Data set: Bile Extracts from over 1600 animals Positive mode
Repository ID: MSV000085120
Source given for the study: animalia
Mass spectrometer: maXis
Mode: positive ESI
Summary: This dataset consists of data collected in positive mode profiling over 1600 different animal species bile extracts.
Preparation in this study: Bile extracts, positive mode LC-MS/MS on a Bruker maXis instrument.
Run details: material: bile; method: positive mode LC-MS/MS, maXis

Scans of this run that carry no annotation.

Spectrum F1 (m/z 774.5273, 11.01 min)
strong (>30%): 226.9480 331.2214 362.9263 704.6138 705.6241
medium (5-30%): 158.9614 191.1045 201.1528 270.9743 294.9417 298.9726 348.2328 430.9178 468.3279 498.8838 705.5629 706.6371 746.5616 770.5990 771.6335 772.5641 774.5245

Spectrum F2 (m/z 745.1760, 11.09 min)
strong (>30%): 270.9783 336.9182 745.1796
medium (5-30%): 134.9991 200.9469 226.9029 226.9502 270.9327 271.9770 351.2140 404.8831 404.9171 406.9524 472.8923 474.9401 729.5934 737.4916 741.5000 742.4838 742.5458 742.6058 743.5710

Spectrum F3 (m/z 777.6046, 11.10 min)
strong (>30%): 331.2227 777.5978
medium (5-30%): 202.0565 329.2055 332.2305 347.2231 468.3577 469.3642 775.5854
weak (<5%): 158.9580 189.0565 226.9530 332.1791 333.2393 347.1847 348.2234 438.3126 467.3273 468.3198 485.3571 774.5720 775.1799

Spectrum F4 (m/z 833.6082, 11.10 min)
strong (>30%): 226.9520 833.5991
medium (5-30%): 231.0650 231.1160 261.1483 377.2002 397.3688 430.9082 762.6059 766.6089 801.5982 831.5978 831.6855
weak (<5%): 218.9250 221.0503 269.9932 272.0782 296.9714 341.1590 694.5664 765.5860 830.7042

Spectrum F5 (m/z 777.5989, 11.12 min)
strong (>30%): 331.2203 777.6026
medium (5-30%): 202.0581 226.9382 332.2245 333.2400 347.2165 468.3527 469.3349 469.3636 775.5817
weak (<5%): 158.9574 200.9554 261.1413 329.2057 336.9327 349.2385 381.2258 382.2348 452.3651 773.6340 774.6117

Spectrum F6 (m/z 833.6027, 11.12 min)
strong (>30%): 833.6035
medium (5-30%): 226.9469 349.2361 831.5873 831.6375
weak (<5%): 158.9480 158.9627 262.0986 270.9767 287.1433 358.9439 362.9137 430.9192 435.2328 476.2766 507.3820 703.5240 762.6119 764.5547 765.5827 831.5031 831.5413

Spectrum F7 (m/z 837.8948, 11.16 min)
strong (>30%): 226.9497 362.9267 430.9155 834.5525 834.6094 835.6014
medium (5-30%): 157.1254 158.9623 205.1517 294.9374 431.9109 498.8915 566.8140 566.8776 634.8735 702.8294 703.5435 704.6115 833.5638 833.6246 835.4116 837.9041

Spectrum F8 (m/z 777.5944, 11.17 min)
strong (>30%): 331.2200 777.5967
medium (5-30%): 200.9456 226.9453 261.1470 332.2307 468.3587 469.3612 775.5599 775.6091
weak (<5%): 158.9622 265.1210 270.9755 333.1910 333.2279 347.2188 348.2285 451.3609 453.3166 469.3100 625.4854 775.6595

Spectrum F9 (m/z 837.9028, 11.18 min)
strong (>30%): 226.9489 362.9245 430.9095 834.6063 835.6074
medium (5-30%): 158.9617 227.9555 294.9386 430.8351 431.8970 498.9020 566.8896 634.8619 704.5998 833.5317 833.5890 834.3830 834.4808 835.4857
weak (<5%): 200.9444 704.5276 837.8968

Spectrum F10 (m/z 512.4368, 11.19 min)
strong (>30%): 512.4420
medium (5-30%): 246.1488 247.1535
weak (<5%): 107.9616 116.0694 175.0285 176.0629 271.1635 482.2688 510.4302

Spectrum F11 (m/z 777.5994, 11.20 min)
strong (>30%): 331.2233 777.5999
medium (5-30%): 226.9500 332.2263 468.3522 469.3563 775.5535
weak (<5%): 202.0568 261.1436 277.1421 312.0392 333.2382 365.2285 451.3745 452.3800 453.3380 468.3038 470.3576 471.3647 710.5548 773.5759 774.5990

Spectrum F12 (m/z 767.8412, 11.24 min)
strong (>30%): 226.9526
medium (5-30%): 158.9638 294.9018 294.9370 333.2322 362.9189 430.9075 456.3909 457.3900 498.9016 570.4840 764.5470 765.6109
weak (<5%): 269.1068 335.2339 396.2461 617.3810 617.4280 634.1537 656.5309 697.5518 765.5237
